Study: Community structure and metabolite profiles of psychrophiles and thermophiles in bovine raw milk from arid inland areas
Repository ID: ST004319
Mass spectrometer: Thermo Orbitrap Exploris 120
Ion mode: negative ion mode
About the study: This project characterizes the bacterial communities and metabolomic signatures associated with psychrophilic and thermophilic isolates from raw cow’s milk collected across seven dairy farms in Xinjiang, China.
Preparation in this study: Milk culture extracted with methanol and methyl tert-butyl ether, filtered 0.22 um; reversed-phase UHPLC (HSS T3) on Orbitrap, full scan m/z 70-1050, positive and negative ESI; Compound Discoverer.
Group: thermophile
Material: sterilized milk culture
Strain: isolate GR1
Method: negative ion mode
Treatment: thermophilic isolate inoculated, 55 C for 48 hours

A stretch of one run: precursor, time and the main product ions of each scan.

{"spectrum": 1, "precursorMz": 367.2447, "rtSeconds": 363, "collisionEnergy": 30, "mz": [54.0240, 136.8947, 309.7284], "int": [842, 855, 1000]}

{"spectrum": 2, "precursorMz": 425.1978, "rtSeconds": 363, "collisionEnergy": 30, "mz": [68.0947, 138.1229, 273.0790, 312.1427, 356.2116, 381.2122, 425.2010], "int": [82, 93, 107, 113, 101, 198, 1000]}

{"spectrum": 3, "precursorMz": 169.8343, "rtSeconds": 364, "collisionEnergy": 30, "mz": [106.9602, 125.0252, 132.8688, 134.8658, 169.8345], "int": [72, 167, 286, 1000, 398]}

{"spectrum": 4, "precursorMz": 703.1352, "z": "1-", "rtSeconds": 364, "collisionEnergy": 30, "mz": [135.1526, 255.2353, 281.2498, 283.2626, 437.0597, 438.2868, 477.0680, 497.0794], "int": [521, 653, 1000, 703, 790, 544, 756, 576]}

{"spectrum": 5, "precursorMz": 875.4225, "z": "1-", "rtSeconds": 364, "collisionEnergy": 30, "mz": [116.9290, 473.2834, 474.2868], "int": [30, 1000, 102]}

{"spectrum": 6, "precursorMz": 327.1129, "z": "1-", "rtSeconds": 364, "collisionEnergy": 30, "mz": [106.1181, 145.0883], "int": [1000, 924]}

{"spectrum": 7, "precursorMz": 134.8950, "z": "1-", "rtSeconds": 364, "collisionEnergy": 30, "mz": [134.0477, 134.8663, 134.8951, 134.9168, 134.9222, 134.9397], "int": [8, 48, 1000, 5, 7, 6]}

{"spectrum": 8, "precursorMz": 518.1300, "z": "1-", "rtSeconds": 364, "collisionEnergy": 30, "mz": [98.0177, 109.9007, 116.9293, 348.0149, 459.9417], "int": [822, 854, 988, 1000, 866]}

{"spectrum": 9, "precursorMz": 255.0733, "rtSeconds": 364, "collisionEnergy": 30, "mz": [53.0087, 71.9034, 147.9609, 185.9363, 189.0390], "int": [973, 845, 966, 939, 1000]}

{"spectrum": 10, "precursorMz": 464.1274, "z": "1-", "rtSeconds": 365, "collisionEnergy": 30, "mz": [61.9885, 405.2339], "int": [1000, 33]}

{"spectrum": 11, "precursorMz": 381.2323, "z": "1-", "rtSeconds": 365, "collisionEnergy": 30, "mz": [96.9603, 381.2324], "int": [32, 1000]}

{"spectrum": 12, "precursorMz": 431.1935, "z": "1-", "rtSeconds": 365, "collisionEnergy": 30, "mz": [152.9306, 162.9163, 178.9111, 413.1835, 431.1939], "int": [63, 116, 202, 259, 1000]}

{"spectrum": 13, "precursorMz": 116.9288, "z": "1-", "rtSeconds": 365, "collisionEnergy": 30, "mz": [99.9260, 116.9290], "int": [21, 1000]}

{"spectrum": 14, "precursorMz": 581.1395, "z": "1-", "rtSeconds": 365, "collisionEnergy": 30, "mz": [68.1250, 78.7146, 102.2355, 116.9293, 476.1197, 508.3479], "int": [483, 566, 515, 1000, 479, 483]}

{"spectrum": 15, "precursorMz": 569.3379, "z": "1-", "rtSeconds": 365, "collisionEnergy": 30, "mz": [316.0095, 391.1695, 391.2350, 392.2386, 505.3269, 523.3353], "int": [24, 45, 1000, 101, 36, 58]}

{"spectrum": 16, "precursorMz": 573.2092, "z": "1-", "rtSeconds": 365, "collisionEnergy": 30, "mz": [77.8443, 91.8256, 139.2886, 148.3911, 368.0504, 573.2097], "int": [44, 43, 43, 43, 76, 1000]}

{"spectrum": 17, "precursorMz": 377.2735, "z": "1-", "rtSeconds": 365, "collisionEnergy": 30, "mz": [65.0896, 147.9769, 230.1790, 272.0227], "int": [806, 1000, 786, 907]}

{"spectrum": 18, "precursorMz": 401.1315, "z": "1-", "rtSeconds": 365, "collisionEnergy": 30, "mz": [251.0247, 269.0345, 270.0350], "int": [52, 1000, 70]}

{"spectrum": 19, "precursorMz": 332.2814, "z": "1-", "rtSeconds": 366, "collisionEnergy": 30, "mz": [53.4124, 65.5942, 111.9728, 282.4139], "int": [1000, 838, 796, 870]}

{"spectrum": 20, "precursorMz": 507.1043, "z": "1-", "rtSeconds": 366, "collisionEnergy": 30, "mz": [329.0042, 348.3842, 461.0990, 461.1749, 462.1003], "int": [67, 37, 1000, 64, 159]}

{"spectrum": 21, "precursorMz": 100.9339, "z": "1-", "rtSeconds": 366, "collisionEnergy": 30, "mz": [73.0297, 100.9340], "int": [12, 1000]}

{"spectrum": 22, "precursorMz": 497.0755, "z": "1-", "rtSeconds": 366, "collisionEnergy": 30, "mz": [61.9757, 301.7116, 347.0161, 461.0991, 462.0944], "int": [97, 101, 108, 1000, 98]}

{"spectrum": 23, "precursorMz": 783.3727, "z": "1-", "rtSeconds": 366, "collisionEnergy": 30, "mz": [258.1698, 279.2321, 312.7543, 333.2801, 347.3522, 367.3612, 381.2322, 493.3171, 765.4756], "int": [92, 116, 103, 113, 75, 97, 1000, 96, 105]}

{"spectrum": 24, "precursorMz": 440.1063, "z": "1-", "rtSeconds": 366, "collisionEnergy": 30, "mz": [108.8569, 127.9554, 261.0478, 269.0347, 270.0344, 271.0346, 278.7707, 381.2326], "int": [272, 260, 284, 1000, 337, 405, 334, 556]}

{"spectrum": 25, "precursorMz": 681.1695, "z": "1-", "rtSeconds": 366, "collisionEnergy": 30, "mz": [147.8161, 156.8415, 178.0046, 247.8617, 261.3071], "int": [842, 808, 920, 1000, 834]}

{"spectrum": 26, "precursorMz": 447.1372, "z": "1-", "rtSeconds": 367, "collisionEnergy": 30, "mz": [269.0345, 270.0354, 287.0454, 401.1334], "int": [1000, 72, 30, 36]}

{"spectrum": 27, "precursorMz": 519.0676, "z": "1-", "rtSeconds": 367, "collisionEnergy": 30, "mz": [94.0267, 116.9289, 219.1361, 465.5266], "int": [830, 1000, 759, 869]}

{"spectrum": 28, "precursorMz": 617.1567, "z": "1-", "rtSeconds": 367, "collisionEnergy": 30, "mz": [292.3236, 548.0086, 579.7006, 615.2771], "int": [994, 1000, 973, 843]}

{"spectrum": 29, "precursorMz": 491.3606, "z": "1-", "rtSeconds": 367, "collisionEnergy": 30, "mz": [433.2644, 434.2664], "int": [1000, 143]}

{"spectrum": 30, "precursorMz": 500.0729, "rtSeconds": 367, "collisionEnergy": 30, "mz": [109.1501, 134.0609, 228.8854, 245.1334, 247.1459, 248.1488, 273.1231, 303.2320, 342.1469, 358.2150, 385.2009, 387.7245], "int": [74, 105, 67, 67, 1000, 123, 78, 91, 382, 346, 330, 64]}

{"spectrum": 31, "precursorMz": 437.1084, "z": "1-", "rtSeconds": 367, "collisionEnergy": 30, "mz": [110.0779, 152.9963, 269.0347, 269.0714, 269.2484, 270.0351, 391.2365, 401.1335], "int": [23, 49, 1000, 52, 27, 67, 38, 63]}

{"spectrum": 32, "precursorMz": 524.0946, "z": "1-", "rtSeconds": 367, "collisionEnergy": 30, "mz": [61.9885, 129.8726, 152.0081, 270.8019, 391.2346, 391.2934, 392.2367], "int": [1000, 46, 50, 51, 889, 64, 279]}

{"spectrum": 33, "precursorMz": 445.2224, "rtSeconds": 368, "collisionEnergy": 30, "mz": [68.2555, 74.0679, 80.9037, 92.4908, 163.4166], "int": [1000, 788, 889, 804, 882]}

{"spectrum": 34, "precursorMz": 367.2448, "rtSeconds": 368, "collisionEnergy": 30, "mz": [222.8934], "int": [1000]}

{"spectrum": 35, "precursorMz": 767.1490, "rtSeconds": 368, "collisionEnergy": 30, "mz": [255.2338, 279.2353, 283.2654, 303.2329, 304.2347, 441.0580, 461.0641, 481.0664, 503.0547, 541.0890, 555.5385, 561.0940, 599.0412, 713.1315], "int": [185, 284, 685, 1000, 247, 240, 273, 207, 330, 372, 189, 212, 314, 218]}

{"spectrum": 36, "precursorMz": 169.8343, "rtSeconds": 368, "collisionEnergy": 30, "mz": [125.0247, 132.8682, 134.8658, 143.0701, 168.0799, 169.8345], "int": [175, 168, 1000, 61, 65, 362]}

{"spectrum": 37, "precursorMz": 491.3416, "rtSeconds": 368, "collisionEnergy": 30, "mz": [55.9167, 60.0587, 87.0527, 116.0512, 373.1647, 433.2639, 434.2661], "int": [21, 22, 20, 23, 21, 1000, 136]}

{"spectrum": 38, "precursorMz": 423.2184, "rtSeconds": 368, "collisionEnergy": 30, "mz": [61.9407, 71.8947, 112.9071, 157.8242, 194.0926, 272.0328, 272.0688, 287.0940, 336.2021, 408.1932, 423.2222], "int": [93, 115, 80, 89, 98, 93, 189, 127, 101, 118, 1000]}

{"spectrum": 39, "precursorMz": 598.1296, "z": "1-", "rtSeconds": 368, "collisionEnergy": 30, "mz": [96.0464, 126.9229, 359.7120, 465.7901, 551.3085], "int": [441, 484, 441, 451, 1000]}

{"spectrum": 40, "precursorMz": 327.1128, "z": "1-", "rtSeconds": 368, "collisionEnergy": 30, "mz": [56.3725, 68.3976, 89.0267, 89.3246, 139.9967, 178.4135], "int": [829, 873, 813, 925, 935, 1000]}

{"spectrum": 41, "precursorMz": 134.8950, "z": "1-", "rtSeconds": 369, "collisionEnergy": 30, "mz": [134.0480, 134.8663, 134.8951, 134.9165, 134.9220, 134.9397], "int": [9, 45, 1000, 7, 7, 7]}

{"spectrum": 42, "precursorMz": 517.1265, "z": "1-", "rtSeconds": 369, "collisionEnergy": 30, "mz": [86.0808, 347.0118, 348.0142, 349.0117, 442.5276], "int": [315, 1000, 551, 504, 342]}

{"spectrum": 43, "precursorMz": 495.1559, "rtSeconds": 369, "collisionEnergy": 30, "mz": [79.9576, 80.9656, 147.0209, 213.0953, 436.2616, 495.1571], "int": [1000, 289, 47, 65, 90, 542]}

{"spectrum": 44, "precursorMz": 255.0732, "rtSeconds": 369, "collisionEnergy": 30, "mz": [91.0234, 108.9704], "int": [1000, 931]}

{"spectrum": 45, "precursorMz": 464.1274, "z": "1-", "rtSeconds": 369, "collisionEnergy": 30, "mz": [61.9886, 405.2341], "int": [1000, 42]}

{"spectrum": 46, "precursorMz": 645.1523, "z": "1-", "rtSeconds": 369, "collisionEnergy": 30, "mz": [96.9685, 116.8382, 399.0845, 419.0894, 453.1868, 459.1026, 474.9370, 627.5266], "int": [389, 434, 732, 1000, 486, 653, 453, 710]}

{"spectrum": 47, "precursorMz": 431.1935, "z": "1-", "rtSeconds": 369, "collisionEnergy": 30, "mz": [162.9171, 177.9036, 178.9107, 348.0527, 410.7951, 413.1851, 431.1943], "int": [110, 72, 292, 54, 60, 121, 1000]}

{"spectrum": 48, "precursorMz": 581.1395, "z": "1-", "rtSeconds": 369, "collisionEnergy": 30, "mz": [85.0827, 116.9293, 178.0165, 295.0564, 315.0606, 335.0704, 347.1112, 355.0755, 375.0842, 395.0900, 415.0951, 435.0108, 435.0988, 523.5950], "int": [146, 470, 161, 348, 248, 207, 190, 1000, 459, 346, 244, 173, 255, 176]}

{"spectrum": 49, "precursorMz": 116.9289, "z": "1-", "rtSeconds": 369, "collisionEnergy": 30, "mz": [99.9261, 116.9289], "int": [26, 1000]}

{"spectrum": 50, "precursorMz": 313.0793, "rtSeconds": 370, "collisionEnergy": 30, "mz": [74.9910, 91.0223, 297.0474], "int": [91, 1000, 45]}

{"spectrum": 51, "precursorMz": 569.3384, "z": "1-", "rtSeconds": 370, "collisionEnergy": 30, "mz": [391.1723, 391.2352, 391.3020, 392.2372, 505.3219, 524.3363, 569.3447], "int": [28, 1000, 29, 94, 22, 32, 26]}
